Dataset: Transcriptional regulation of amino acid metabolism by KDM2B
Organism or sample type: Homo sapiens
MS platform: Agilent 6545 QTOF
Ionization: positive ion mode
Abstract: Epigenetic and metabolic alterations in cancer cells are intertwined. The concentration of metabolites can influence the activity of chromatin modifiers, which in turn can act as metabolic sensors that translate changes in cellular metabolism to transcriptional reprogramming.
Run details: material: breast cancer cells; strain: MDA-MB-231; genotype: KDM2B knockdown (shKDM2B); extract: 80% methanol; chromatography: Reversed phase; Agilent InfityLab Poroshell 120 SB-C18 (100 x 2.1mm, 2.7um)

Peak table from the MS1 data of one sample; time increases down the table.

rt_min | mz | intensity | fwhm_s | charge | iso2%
14.45 | 287.221 | 3.1e5 | 6 | - | -
14.45 | 260.185 | 2.8e5 | 8 | - | -
14.45 | 229.143 | 2.8e5 | 3 | - | -
14.45 | 338.232 | 2.4e5 | 4 | - | -
14.46 | 330.263 | 4.6e5 | 17 | 1 | -
14.46 | 213.185 | 3.1e5 | 71 | - | -
14.47 | 215.164 | 1.9e5 | 6 | - | -
14.50 | 225.196 | 6.2e5 | 29 | - | -
14.50 | 185.153 | 6.0e5 | 5 | - | -
14.50 | 202.180 | 2.8e5 | 5 | - | -
14.50 | 167.143 | 2.8e5 | 5 | - | -
14.51 | 254.211 | 9.0e5 | 4 | - | -
14.51 | 317.279 | 4.8e5 | 4 | - | -
14.52 | 348.238 | 1.7e5 | 11 | - | -
14.54 | 325.200 | 1.4e6 | 5 | 1 | -
14.54 | 375.300 | 2.7e5 | 5 | - | -
14.54 | 370.258 | 2.4e5 | 5 | - | -
14.56 | 407.112 | 2.1e5 | 5 | 1 | -
14.57 | 133.079 | 1.2e6 | 103 | - | -
14.57 | 437.030 | 4.6e5 | 4 | 1 | -
14.57 | 350.077 | 2.5e5 | 4 | - | -
14.57 | 227.200 | 2.3e5 | 22 | - | -
14.59 | 271.226 | 4.1e5 | 12 | - | -
14.59 | 191.179 | 1.9e5 | 4 | - | -
14.59 | 153.127 | 1.9e5 | 7 | - | -
14.61 | 310.201 | 1.4e6 | 4 | 1 | -
14.61 | 478.264 | 2.7e5 | 6 | 1 | -
14.61 | 265.179 | 2.6e5 | 6 | - | -
14.61 | 282.206 | 2.5e5 | 4 | - | -
14.61 | 338.232 | 1.8e5 | 4 | - | -
14.61 | 127.073 | 1.7e5 | 5 | - | -
14.63 | 269.211 | 3.1e5 | 6 | - | -
14.63 | 259.190 | 2.8e5 | 5 | - | -
14.63 | 245.174 | 2.6e5 | 6 | - | -
14.63 | 443.111 | 2.4e5 | 5 | 1 | -
14.63 | 277.109 | 1.7e5 | 4 | - | -
14.64 | 288.195 | 2.5e5 | 48 | - | -
14.64 | 154.049 | 2.2e5 | 5 | - | -
14.65 | 261.180 | 3.5e5 | 4 | - | -
14.66 | 239.211 | 2.2e5 | 6 | - | -
14.66 | 210.185 | 2.0e5 | 7 | - | -
14.66 | 347.326 | 1.9e5 | 5 | - | -
14.67 | 296.219 | 3.1e5 | 6 | - | -
14.67 | 193.158 | 2.8e5 | 6 | - | -
14.68 | 256.226 | 2.4e5 | 7 | - | -
14.68 | 315.252 | 2.1e5 | 17 | - | -
14.68 | 267.268 | 2.0e5 | 42 | - | -
14.68 | 221.153 | 1.8e5 | 10 | - | -
14.70 | 309.206 | 6.2e5 | 5 | - | -
14.70 | 442.278 | 5.9e5 | 4 | 1 | -
14.70 | 336.105 | 3.3e5 | 4 | 1 | -
14.70 | 279.231 | 1.8e5 | 15 | - | -
14.70 | 326.232 | 1.8e5 | 5 | - | -
14.71 | 233.189 | 8.6e5 | 4 | - | -
14.71 | 355.150 | 5.7e5 | 5 | 1 | -
14.71 | 399.121 | 2.2e5 | 5 | 1 | -
14.72 | 430.887 | 7.6e5 | 4 | - | -
14.72 | 447.914 | 6.4e5 | 4 | - | -
14.72 | 432.884 | 5.7e5 | 4 | - | -
14.72 | 449.912 | 5.0e5 | 4 | - | -
14.72 | 428.890 | 4.0e5 | 4 | - | -
14.72 | 445.918 | 3.2e5 | 4 | - | -
14.72 | 434.881 | 2.3e5 | 4 | - | -
14.72 | 451.907 | 2.2e5 | 4 | - | -
14.72 | 475.946 | 2.1e5 | 3 | - | -
14.72 | 372.176 | 1.7e5 | 4 | - | -
14.73 | 257.210 | 8.8e5 | 5 | - | -
14.73 | 243.195 | 8.4e5 | 10 | - | -
14.73 | 236.073 | 5.1e5 | 91 | - | -
14.73 | 236.221 | 3.3e5 | 5 | - | -
14.73 | 424.326 | 1.7e5 | 7 | - | -
14.74 | 219.195 | 3.9e5 | 4 | - | -
14.74 | 260.221 | 3.3e5 | 9 | - | -
14.74 | 311.232 | 2.9e5 | 4 | - | -
14.74 | 270.278 | 1.8e5 | 3 | - | -
14.75 | 191.179 | 2.1e5 | 4 | - | -
14.75 | 209.190 | 1.9e5 | 6 | - | -
14.77 | 153.127 | 2.2e5 | 4 | - | -
14.79 | 294.206 | 9.0e5 | 4 | - | -
14.79 | 271.132 | 6.6e5 | 4 | - | -
14.79 | 269.258 | 4.2e5 | 13 | - | -
14.79 | 262.200 | 3.7e5 | 6 | - | -
14.79 | 221.116 | 2.8e5 | 4 | - | -
14.79 | 299.221 | 2.6e5 | 6 | - | -
14.79 | 289.085 | 2.3e5 | 5 | - | -
14.79 | 322.237 | 1.8e5 | 4 | - | -
14.80 | 285.205 | 3.8e5 | 6 | - | -
14.81 | 310.201 | 3.9e5 | 5 | - | -
14.81 | 267.195 | 3.4e5 | 7 | - | -
14.81 | 302.232 | 2.3e5 | 7 | - | -
14.81 | 247.190 | 1.7e5 | 4 | - | -
14.82 | 376.269 | 5.9e5 | 8 | 1 | -
14.82 | 211.169 | 4.0e5 | 18 | 1 | -
14.82 | 359.243 | 2.7e5 | 9 | - | -
14.84 | 320.242 | 2.6e5 | 10 | - | -
14.85 | 335.196 | 1.9e5 | 6 | - | -
14.86 | 352.222 | 1.9e5 | 4 | - | -
14.86 | 205.158 | 1.9e5 | 4 | - | -
14.87 | 483.143 | 1.1e6 | 5 | 1 | 8
14.87 | 272.258 | 6.5e5 | 5 | - | -
14.87 | 287.221 | 4.4e5 | 5 | - | -
14.87 | 276.216 | 4.4e5 | 4 | - | -
14.87 | 273.205 | 2.1e5 | 5 | - | -
14.87 | 259.190 | 1.9e5 | 5 | - | -
14.89 | 322.201 | 1.9e5 | 6 | - | -
14.92 | 241.215 | 1.8e5 | 3 | - | -
14.92 | 306.162 | 1.7e5 | 5 | - | -
14.93 | 302.305 | 1.2e6 | 5 | 1 | -
14.93 | 283.274 | 3.5e5 | 4 | - | -
14.93 | 253.143 | 2.4e5 | 4 | - | -
14.94 | 223.063 | 7.8e5 | 41 | - | -
14.94 | 220.206 | 4.3e5 | 5 | - | -
14.94 | 291.195 | 3.1e5 | 6 | - | -
14.95 | 332.118 | 8.6e5 | 43 | 1 | -
14.95 | 354.285 | 5.1e5 | 4 | 1 | -
14.97 | 209.153 | 1.6e5 | 11 | - | -
14.98 | 421.127 | 4.2e5 | 5 | 1 | -
14.98 | 272.222 | 2.5e5 | 5 | - | -
14.98 | 127.073 | 1.7e5 | 8 | - | -
14.99 | 297.289 | 3.8e5 | 8 | - | -
15.00 | 203.106 | 1.3e6 | 4 | 1 | -
15.00 | 294.206 | 1.2e6 | 4 | - | -
15.00 | 221.116 | 8.9e5 | 5 | 1 | -
15.00 | 240.232 | 4.6e5 | 5 | - | -
15.00 | 322.237 | 4.2e5 | 4 | 1 | -
15.00 | 238.143 | 3.0e5 | 4 | - | -
15.00 | 315.092 | 2.3e5 | 43 | 1 | -
15.01 | 293.174 | 3.2e5 | 5 | - | -
15.02 | 344.104 | 7.6e5 | 4 | 1 | -
15.02 | 239.211 | 7.5e5 | 8 | - | -
15.02 | 372.136 | 6.5e5 | 4 | 1 | -
15.02 | 219.174 | 2.0e5 | 16 | - | -
15.04 | 242.284 | 1.2e6 | 3 | - | -
15.04 | 313.236 | 3.6e5 | 22 | - | -
15.05 | 186.185 | 1.4e6 | 4 | - | -
15.05 | 269.258 | 1.3e6 | 4 | - | -
15.06 | 270.242 | 5.4e5 | 5 | - | -
15.07 | 298.346 | 1.3e6 | 4 | 1 | -
15.07 | 322.201 | 4.2e5 | 7 | 1 | -
15.07 | 404.264 | 3.0e5 | 6 | - | -
15.08 | 470.274 | 8.0e5 | 5 | 1 | -
15.08 | 305.174 | 7.2e5 | 8 | 1 | -
15.09 | 318.300 | 6.4e5 | 6 | - | -
15.09 | 336.105 | 1.9e5 | 5 | - | -
15.11 | 234.161 | 7.3e5 | 4 | - | -
15.11 | 363.147 | 1.9e5 | 4 | - | -
15.11 | 379.120 | 1.8e5 | 4 | - | -
15.12 | 301.177 | 8.9e5 | 4 | 1 | -
15.12 | 365.140 | 4.2e5 | 4 | 1 | -
15.12 | 620.362 | 2.4e5 | 4 | 1 | -
15.12 | 310.237 | 2.3e5 | 5 | - | -
15.13 | 304.247 | 2.2e5 | 6 | - | -
15.13 | 485.123 | 2.1e5 | 5 | 1 | -
15.14 | 483.143 | 1.7e5 | 6 | - | -
15.15 | 362.253 | 5.6e5 | 5 | 1 | -
15.15 | 345.227 | 4.8e5 | 5 | - | -
15.17 | 227.200 | 4.3e5 | 17 | - | -
15.19 | 374.341 | 2.6e5 | 4 | - | -
15.19 | 286.237 | 2.1e5 | 6 | - | -
15.19 | 111.080 | 1.9e5 | 92 | - | -
15.20 | 449.099 | 5.3e5 | 4 | 1 | -
15.20 | 472.175 | 3.5e5 | 4 | 1 | -
15.20 | 527.042 | 2.9e5 | 5 | 1 | -
15.20 | 853.226 | 2.7e5 | 3 | 1 | -
15.22 | 253.216 | 1.7e5 | 20 | - | -
15.24 | 225.184 | 3.4e5 | 14 | - | -
15.24 | 272.258 | 1.9e5 | 10 | - | -
15.27 | 284.294 | 4.0e5 | 5 | - | -
15.27 | 288.195 | 2.2e5 | 13 | - | -
15.27 | 515.551 | 1.9e5 | 3 | - | -
15.28 | 557.405 | 1.3e6 | 3 | 1 | -
15.28 | 301.188 | 1.3e6 | 3 | - | -
15.28 | 536.477 | 7.0e5 | 3 | 1 | -
15.28 | 366.274 | 5.9e5 | 4 | - | -
15.28 | 163.111 | 5.6e5 | 4 | 1 | -
15.28 | 379.130 | 4.5e5 | 4 | - | -
15.28 | 317.268 | 2.4e5 | 17 | - | -
15.28 | 285.205 | 2.1e5 | 7 | - | -
15.28 | 363.158 | 1.7e5 | 4 | - | -
15.29 | 352.295 | 7.8e5 | 5 | 1 | -
15.29 | 162.989 | 6.9e5 | 97 | - | -
15.29 | 299.257 | 1.9e5 | 17 | - | -
15.30 | 191.085 | 8.4e5 | 4 | - | -
15.30 | 302.231 | 2.0e5 | 6 | - | -
15.31 | 256.263 | 7.8e5 | 4 | - | -
15.31 | 291.195 | 7.7e5 | 4 | 1 | -
15.31 | 221.116 | 6.3e5 | 5 | 1 | -
15.31 | 147.044 | 2.0e5 | 4 | - | -
15.32 | 294.242 | 2.0e5 | 4 | - | -
15.34 | 273.205 | 6.3e5 | 5 | - | -
15.34 | 276.216 | 2.3e5 | 6 | - | -
15.37 | 297.289 | 9.9e5 | 6 | - | -
15.37 | 297.082 | 7.6e5 | 78 | - | -
15.37 | 411.122 | 2.9e5 | 6 | 1 | -
15.37 | 83.086 | 1.8e5 | 9 | - | -
15.38 | 482.368 | 6.4e5 | 8 | 1 | -
15.38 | 311.305 | 4.4e5 | 18 | - | -
15.42 | 271.226 | 1.1e6 | 5 | - | -
15.42 | 257.211 | 9.7e5 | 6 | - | -
15.42 | 259.190 | 7.3e5 | 7 | 1 | -
